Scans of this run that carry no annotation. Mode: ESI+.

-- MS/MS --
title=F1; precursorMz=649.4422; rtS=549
m/z       Int.
109.1036  20
111.1184  22
119.0909  23
135.1137  32
173.0994  26
187.0379  20
189.0555  22
189.0911  38
189.1242  64
194.1517  22
209.1526  21
217.1496  22
282.3187  28
310.2290  20
311.1710  26
313.1943  26
317.2065  23
318.2152  27
340.3872  23
354.2213  21
355.2242  83
356.2210  27
373.2209  20
462.3825  23
483.3058  100
484.2786  24
484.3157  24
583.5464  20
590.1194  22
593.3333  21
607.4938  29
646.4778  24
646.6175  25
646.7132  48
647.4746  58
647.7171  26

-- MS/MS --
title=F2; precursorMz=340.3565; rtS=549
m/z       Int.
338.3400  15
340.3560  100

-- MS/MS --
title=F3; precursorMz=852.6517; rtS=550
m/z       Int.
107.0527  16
135.0483  6
163.1149  72
164.1161  9
203.1460  8
213.0935  28
219.1754  100
220.1787  15
225.0372  7
249.1282  9
252.1637  7
305.1445  6
307.2012  6
371.2594  14
372.2673  7
383.2560  98
384.2601  19
387.2010  12
429.3249  7
471.2847  6
477.2987  33
478.3078  17
489.3010  80
490.2960  21
511.3195  7
545.3644  81
546.3639  52
583.3338  27
584.3439  10
601.4218  44
602.4276  18
603.4565  6
639.3960  8
695.5372  6
707.6442  6
852.6505  62

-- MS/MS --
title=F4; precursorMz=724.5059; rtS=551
m/z       Int.
206.1907  40
207.1938  13
234.2218  32
383.1378  7
439.2031  17
455.2003  11
493.2501  28
495.2648  39
496.2743  20
511.2596  83
512.2648  26
529.2714  11
544.5102  15
549.3116  39
550.3135  20
551.3317  27
552.3287  12
567.3244  100
568.3248  46
569.3252  16
585.3395  12
605.3732  64
606.3733  27
607.3918  18
623.3876  99
624.3868  41
625.3870  11
626.4202  6
641.3944  9
661.4319  55
662.4393  25
663.4436  16
679.4445  72
680.4540  37
681.4493  11
685.4242  6

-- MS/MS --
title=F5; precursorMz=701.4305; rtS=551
m/z       Int.
98.9849   1
120.0830  1
123.1222  1
129.0202  1
139.0756  1
153.1305  1
156.1012  1
161.0754  1
177.1622  1
203.1691  1
207.0926  2
221.1768  1
223.1455  1
235.1767  1
236.1381  1
279.2480  1
283.1832  1
337.2733  2
354.1209  1
386.2151  1
537.6950  1
600.5083  1
601.5108  1
603.5356  1
604.5357  1
633.4110  1
657.5401  1
685.4960  1
697.5278  1
698.5671  1
699.5494  2
699.5958  1
701.4312  100

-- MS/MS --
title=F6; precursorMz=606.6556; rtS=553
m/z       Int.
125.0936  1
137.0961  1
142.1292  1
146.1008  1
151.1513  1
187.1463  1
265.1478  1
267.2680  4
268.2776  1
275.1987  2
282.2935  2
284.2901  1
284.3297  2
285.3300  2
296.3324  4
297.3223  1
298.2999  1
314.1063  7
316.1044  4
317.1003  1
323.3315  6
324.3287  1
327.3698  2
340.3919  3
352.3952  5
354.3747  3
356.3914  1
495.2637  2
497.2787  2
559.4923  2
560.5070  1
590.6516  4
593.9509  1
603.5226  1
604.6448  7
606.6562  100

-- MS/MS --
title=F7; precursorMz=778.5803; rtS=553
m/z       Int.
184.0732  1
496.3211  1
778.5804  100

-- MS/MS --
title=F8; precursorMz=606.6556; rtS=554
m/z       Int.
111.1153  1
142.1237  2
175.1095  2
191.1080  1
213.0665  1
219.2093  1
253.3045  1
267.2668  4
282.2846  1
282.3095  2
284.3370  3
293.2122  1
296.3418  1
298.3025  1
307.1917  2
312.3300  2
323.3333  3
324.3341  2
326.3732  2
338.3790  2
340.3861  2
341.3879  4
352.3925  4
353.2115  1
354.3687  2
357.2246  2
363.1797  2
383.1344  2
439.1997  2
559.4803  2
561.3491  1
590.6360  2
591.6221  2
604.5527  2
604.6648  6
606.6532  100

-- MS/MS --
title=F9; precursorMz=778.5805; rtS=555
m/z       Int.
348.2818  1
778.5792  100

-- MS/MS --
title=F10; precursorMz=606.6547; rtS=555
m/z       Int.
104.9738  2
122.0618  2
151.1103  1
193.1897  1
211.2148  1
221.1242  2
267.2667  8
268.2737  3
282.3078  3
283.3128  2
284.3301  2
296.3330  5
297.3341  2
298.3086  2
298.3508  2
299.3105  2
300.3105  1
310.2737  2
315.1165  2
319.2129  2
323.3302  8
326.3806  2
328.3557  2
338.3734  3
352.3904  7
353.3982  2
354.3727  2
356.3858  2
377.3271  2
381.2515  1
439.1693  2
565.4994  1
588.6414  2
590.6446  5
604.6649  4
606.6566  100

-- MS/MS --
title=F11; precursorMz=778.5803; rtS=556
m/z       Int.
184.0765  3
191.1042  1
207.1419  1
219.1669  1
272.1116  1
279.1733  1
344.1580  1
420.2538  1
429.3632  1
437.4997  1
466.4759  1
496.3217  1
537.5785  1
590.4328  1
599.5302  1
706.6303  1
707.6414  2
708.6332  1
774.8782  1
775.5946  1
775.8881  1
778.5815  100

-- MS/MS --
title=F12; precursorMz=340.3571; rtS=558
m/z       Int.
98.0971   2
107.0875  2
112.1169  2
135.1204  2
147.1186  2
164.1557  2
190.1702  2
254.2841  2
294.3229  2
298.3099  2
322.3590  2
323.2041  2
338.3402  28
340.3550  100

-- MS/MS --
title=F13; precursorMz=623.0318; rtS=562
m/z       Int.
125.9912  4
204.9731  4
245.9338  3
274.9331  3
287.9499  7
289.9427  4
290.9253  4
300.3245  3
309.9506  4
311.9502  6
329.9559  4
331.9518  9
349.9642  6
351.9590  4
353.9574  6
373.9684  5
391.9721  3
393.9729  19
413.9796  15
414.9691  4
415.9716  12
455.9847  16
456.9911  3
457.9850  8
475.9925  25
477.9890  31
478.9903  5
540.0050  91
541.0090  13
558.0142  22
559.0187  5
620.7033  26
623.0312  100

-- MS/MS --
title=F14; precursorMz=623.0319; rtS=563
m/z       Int.
245.9370  4
247.9315  4
248.9804  5
269.9344  5
287.9496  6
289.9423  9
291.9389  4
292.9265  4
311.9469  3
331.9583  10
333.9459  4
339.1857  4
343.2205  4
349.9646  5
351.9582  9
352.9493  4
353.9599  4
391.9734  3
393.9685  22
395.9684  6
413.9755  15
414.9675  4
415.9698  11
455.9884  24
457.9805  8
475.9912  20
477.9868  41
478.9824  3
494.0080  3
540.0044  100
541.0089  10
558.0165  35
559.0172  4
620.7063  38
623.0326  84

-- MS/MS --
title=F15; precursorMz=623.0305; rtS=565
m/z       Int.
269.9381  4
282.3146  5
289.9440  6
292.9208  8
300.3259  5
329.9586  7
331.9535  7
333.9534  4
349.9648  5
351.9609  9
353.9535  6
373.9619  6
393.9718  22
395.9686  6
411.9820  6
413.9757  14
415.9761  14
416.9584  4
455.9883  24
456.9950  3
457.9859  5
475.9918  21
477.9889  42
478.9870  5
540.0065  100
541.0082  15
558.0138  43
559.0179  7
602.0193  4
620.6224  4
620.7103  35
623.0308  93

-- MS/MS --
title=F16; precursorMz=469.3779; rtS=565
m/z       Int.
104.9687  18
145.0508  9
145.1038  7
149.1356  8
151.1519  8
171.1158  7
173.1371  13
181.0947  9
195.1144  9
199.1469  8
226.1746  7
259.2420  8
271.0981  11
276.1614  9
279.2043  8
284.3419  11
287.1400  7
287.1732  100
288.1765  12
310.3518  12
311.2904  7
314.3459  11
325.3071  9
336.3610  14
338.3890  14
340.3516  11
354.8123  9
356.3896  15
357.3939  11
406.3286  8
450.5045  12
466.5354  26
467.3965  34
467.5030  9
467.5347  29

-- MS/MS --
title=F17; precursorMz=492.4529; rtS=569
m/z       Int.
97.1022   65
121.1071  53
141.1653  46
151.1502  79
153.0550  51
168.1249  40
177.1664  48
181.0858  53
186.1186  50
187.1434  49
190.1100  48
213.0710  53
231.2125  52
235.1321  40
244.8035  47
249.1476  41
261.2638  51
281.2187  51
282.2623  46
310.3537  50
318.7862  44
323.1620  40
336.8016  100
337.7985  43
337.8247  47
343.8082  50
354.8127  46
433.3768  51
448.3693  69
474.3829  82
489.2973  53
489.4096  55
490.4244  79

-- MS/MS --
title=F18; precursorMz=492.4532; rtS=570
m/z       Int.
100.0786  37
110.1059  50
130.0897  35
133.1084  40
140.1212  37
178.1652  50
181.1198  38
184.2080  41
201.1609  45
251.0426  42
256.2913  37
270.2877  39
282.3123  58
287.8354  37
298.3391  35
300.2819  45
309.8180  70
326.3754  37
329.2823  37
336.8011  100
338.3755  38
354.8124  55
408.4104  41
419.2397  69
426.7641  37
436.3821  37
489.3977  52
489.4296  39

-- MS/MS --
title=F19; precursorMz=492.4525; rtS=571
m/z       Int.
124.1312  71
147.1165  53
235.1998  59
271.3238  56
283.3260  53
324.3626  52
334.8004  51
336.8053  93
354.3700  51
354.8052  100
381.8289  62
394.2260  51
413.3227  58
420.4100  51
426.8076  62
455.4035  51
489.4147  85

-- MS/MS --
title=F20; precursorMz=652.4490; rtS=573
m/z       Int.
383.1411  9
439.2029  41
440.2044  9
495.2650  100
496.2654  40
497.2681  6
551.3276  72
552.3282  20
553.3369  4
607.3939  27
608.3901  9
649.7413  5

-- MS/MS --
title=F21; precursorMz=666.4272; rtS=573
m/z       Int.
107.9698  5
109.1028  4
151.1481  4
175.0621  4
187.1189  4
209.1599  5
228.0984  4
300.3286  10
323.3340  4
327.0806  4
327.3351  4
338.3724  6
383.1398  22
384.1050  5
396.2472  4
397.3812  4
439.2045  49
440.1976  5
495.2646  100
496.2668  51
497.2773  7
551.3295  54
552.3365  20
607.3932  18
608.4061  6
609.3570  4
622.0378  19
629.2778  4
629.3677  32
630.3828  5
662.7270  6
663.6267  4
663.7493  4
664.4708  6
664.5666  5
664.7204  20

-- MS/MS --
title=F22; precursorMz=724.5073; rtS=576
m/z       Int.
161.1446  4
175.1597  3
177.1644  4
183.1151  4
184.1495  4
184.1733  3
187.0701  4
265.2617  4
266.2075  4
267.1220  4
296.2954  5
318.3065  5
375.2769  3
399.1420  6
455.1955  30
456.1980  5
511.0984  3
511.2605  81
512.2660  32
513.2695  8
552.3529  4
557.5245  4
567.3244  100
568.3325  20
569.3223  4
607.3534  4
623.3862  85
624.3903  32
624.5026  5
625.3893  5
632.5358  4
663.4526  4
679.4455  67
680.4528  29
681.4803  6
685.4224  5

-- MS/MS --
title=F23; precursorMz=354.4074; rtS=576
m/z       Int.
98.1005   1
336.3598  2
337.3676  1
354.4076  100

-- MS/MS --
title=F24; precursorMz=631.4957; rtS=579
m/z       Int.
362.1881  4
418.2475  21
419.2503  4
474.3114  100
475.3165  28
476.3218  4
530.3737  70
531.3782  25
532.3760  5
586.4357  40
587.4381  20
588.4491  3

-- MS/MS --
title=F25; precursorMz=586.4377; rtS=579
m/z       Int.
282.1599  2
306.1234  4
324.2064  2
362.1857  16
363.1900  3
418.2487  42
419.2511  11
474.3112  100
475.3146  29
476.3175  4
530.3738  34
531.3766  11
532.3849  2
586.4373  9

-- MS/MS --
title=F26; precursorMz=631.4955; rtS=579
m/z       Int.
362.1886  3
418.2498  22
419.2514  5
474.3126  100
475.3156  31
476.3192  4
530.3751  77
531.3787  28
532.3826  5
586.4379  46
587.4416  19
588.4448  4

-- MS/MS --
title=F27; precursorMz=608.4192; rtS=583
m/z       Int.
156.0671  2
181.1342  2
201.1671  2
227.1371  4
267.2731  2
284.3343  3
287.1608  22
296.3007  3
298.3437  2
300.3203  3
310.3027  3
323.3347  3
325.2085  2
338.3695  3
352.3914  4
590.6207  3
590.6589  3
606.4843  4
606.5457  4
606.6539  100
608.4167  53

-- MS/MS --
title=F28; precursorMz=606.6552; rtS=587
m/z       Int.
95.0875   4
107.0861  3
110.1100  3
123.1192  3
137.0484  2
139.0693  2
163.1536  2
202.1014  2
206.1930  2
209.1165  9
237.1153  8
265.1821  2
267.2737  9
282.3148  9
284.2946  4
284.3278  3
285.3428  2
293.1657  4
296.3276  4
298.3077  4
323.3333  10
338.3544  2
340.2899  3
352.4006  3
370.3565  2
392.3415  3
394.3917  2
395.4032  2
439.2183  5
495.2649  9
496.2755  3
505.3997  2
546.4570  2
590.6191  2
590.6556  3
606.6553  100

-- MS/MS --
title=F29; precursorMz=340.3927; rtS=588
m/z       Int.
158.0749  4
250.1324  5
293.1729  5
296.3409  4
338.3407  6
340.3918  100

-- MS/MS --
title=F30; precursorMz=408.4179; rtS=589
m/z       Int.
100.0781  18
102.0880  6
109.1010  6
133.1008  4
139.1317  6
199.1475  4
201.1570  6
215.1850  4
278.2753  5
286.3083  4
352.4006  6
382.2969  5
390.4002  5
408.4159  100

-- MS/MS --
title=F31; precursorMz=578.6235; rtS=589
m/z       Int.
119.0555  3
139.1462  3
161.0965  4
174.1864  3
177.1299  3
203.1445  3
253.1443  3
267.2697  4
268.2786  3
268.3037  4
282.2823  4
282.3199  5
284.2890  3
295.2947  12
296.2932  4
298.3040  3
300.3223  11
312.3484  4
324.3302  5
324.3676  4
329.3676  3
352.3923  5
354.2987  3
354.3648  4
415.3831  3
459.3788  4
478.3536  4
495.2105  3
507.4183  3
511.3641  3
575.4196  4
575.5112  5
576.5013  3
576.6273  5
578.6198  100

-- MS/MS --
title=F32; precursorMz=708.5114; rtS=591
m/z       Int.
101.0723  5
109.1050  5
174.1391  4
199.0957  4
207.1240  5
249.1981  4
256.1586  5
257.0779  3
267.2187  4
284.3058  4
300.3355  5
329.0796  3
337.3011  5
363.1806  6
383.1417  8
439.2010  44
440.2034  16
441.2259  5
476.3064  7
495.2630  80
496.2710  17
513.4944  4
535.3868  4
551.2429  4
551.3279  100
551.6545  4
552.3262  29
553.3434  11
607.3916  71
608.3923  23
640.3863  3
663.4278  6
663.4673  11
664.4639  11
665.9968  4
706.6724  3

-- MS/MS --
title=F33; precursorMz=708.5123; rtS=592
m/z       Int.
97.0984   3
104.0747  4
124.0874  5
168.1203  4
170.1160  3
176.0785  3
178.1624  4
276.1632  3
300.3178  3
312.1593  3
383.1359  23
384.1451  6
419.2516  3
439.2041  46
440.2064  8
495.2650  89
496.2658  29
497.2665  4
505.4764  3
551.1951  3
551.2415  2
551.3270  100
552.3300  43
553.3260  11
607.3893  52
608.3279  5
608.3947  23
609.4111  6
663.4540  17
664.4479  7
665.4686  4
708.5201  5

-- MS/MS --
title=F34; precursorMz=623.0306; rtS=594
m/z       Int.
204.9770  7
246.9188  6
269.9351  6
287.9579  6
289.9427  12
290.0040  6
291.9401  5
300.3294  21
311.9406  8
331.9553  24
332.9654  6
333.9433  5
351.9588  21
353.9486  5
373.9699  7
393.9696  27
395.9643  8
413.9854  23
415.9722  18
416.9583  5
455.9830  15
457.9787  11
475.9930  33
477.9870  36
478.9873  7
496.0057  5
539.9562  7
540.0073  100
541.0098  18
558.0186  38
604.6438  5
619.4262  6
620.4997  6
620.6469  6
620.7083  79
623.0334  97

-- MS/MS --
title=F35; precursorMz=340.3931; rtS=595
m/z       Int.
95.0913   4
142.1270  4
149.1327  3
163.0342  5
174.0768  4
207.0279  3
210.2176  4
221.1218  3
296.1323  3
296.3384  4
338.3374  7
338.3783  5
340.3917  100

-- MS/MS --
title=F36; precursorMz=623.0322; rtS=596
m/z       Int.
168.0018  4
265.9414  7
267.9440  6
269.9348  7
287.9468  5
290.9279  8
300.3244  19
329.9595  10
331.9558  9
338.3878  5
340.3682  5
351.9555  7
352.9411  9
353.9586  12
373.9651  4
391.9738  11
393.9692  22
395.9703  5
399.1295  4
413.9736  16
415.9731  15
455.9862  36
456.9810  4
457.9812  5
475.9959  30
477.9901  51
520.0080  6
540.0072  100
541.0105  14
541.9958  4
557.9444  6
558.0146  45
559.0281  5
620.7062  74
621.4663  4
623.0312  96

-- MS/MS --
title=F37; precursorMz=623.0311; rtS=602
m/z       Int.
204.9713  10
246.9262  4
249.8978  4
269.9387  7
287.9427  8
288.9240  4
289.9418  9
300.3277  14
301.3276  9
309.9542  4
311.9441  5
331.9529  12
333.9512  5
338.3830  5
351.9651  12
352.9400  6
353.9522  12
354.9454  4
391.9738  5
393.9713  15
395.9698  8
413.9789  15
415.9778  21
435.9875  5
455.9897  22
475.9917  24
477.9870  42
478.9910  9
494.0084  5
540.0064  100
541.0031  12
558.0183  32
604.6289  5
620.7059  73
621.4308  5
623.0338  99

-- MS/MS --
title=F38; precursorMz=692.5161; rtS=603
m/z       Int.
139.1120  6
169.1201  5
237.2153  6
249.0427  5
321.1985  5
353.1740  5
363.8489  5
383.1373  5
409.1505  6
415.2082  5
425.1905  12
439.2061  16
479.2695  23
481.2504  47
482.2484  18
495.2440  8
535.3314  99
536.3375  46
537.2550  5
537.3104  92
538.3098  34
544.6087  5
591.3943  100
592.3962  28
593.3724  60
594.3832  34
595.3807  7
595.4745  5
597.4750  13
647.3855  5
647.4501  30
648.4567  17
649.3755  5
649.4380  23
650.4470  18
690.7950  5

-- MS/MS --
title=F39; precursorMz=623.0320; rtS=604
m/z       Int.
248.9784  6
267.9414  6
269.9344  6
270.9754  4
282.3136  5
287.9377  4
289.9435  10
290.0081  6
290.9306  6
292.9258  6
300.3287  16
331.9547  13
333.9589  6
351.9594  10
353.9626  7
354.9425  6
373.9626  5
391.9727  6
393.9683  19
395.9619  8
413.9704  10
415.9735  14
416.9559  5
455.9872  19
457.9790  10
475.9917  19
477.9902  45
478.9777  7
494.0070  4
540.0045  94
541.0086  20
558.0166  27
604.6369  4
620.7051  100
621.4611  4
623.0320  86

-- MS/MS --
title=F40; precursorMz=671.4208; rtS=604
m/z       Int.
109.0972  5
111.0945  4
128.0744  5
137.0497  6
137.1324  5
167.0971  4
177.0924  5
182.0906  4
189.0085  6
233.1488  5
241.0696  5
263.2426  4
279.1648  7
325.1656  5
340.3976  5
349.1948  5
390.4167  4
428.4449  6
436.2194  4
443.4599  5
575.4982  8
583.5420  5
613.5773  5
668.5630  5
669.4434  20
671.4227  100

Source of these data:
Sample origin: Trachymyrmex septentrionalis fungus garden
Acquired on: maXis
Study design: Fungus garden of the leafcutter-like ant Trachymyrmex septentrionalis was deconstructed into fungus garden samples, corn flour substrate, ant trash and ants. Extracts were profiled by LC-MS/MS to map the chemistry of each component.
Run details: material: fungus garden; method: C18 reversed phase, ESI positive, maXis Q-TOF; extract: dichloromethane:methanol 2:1
Study: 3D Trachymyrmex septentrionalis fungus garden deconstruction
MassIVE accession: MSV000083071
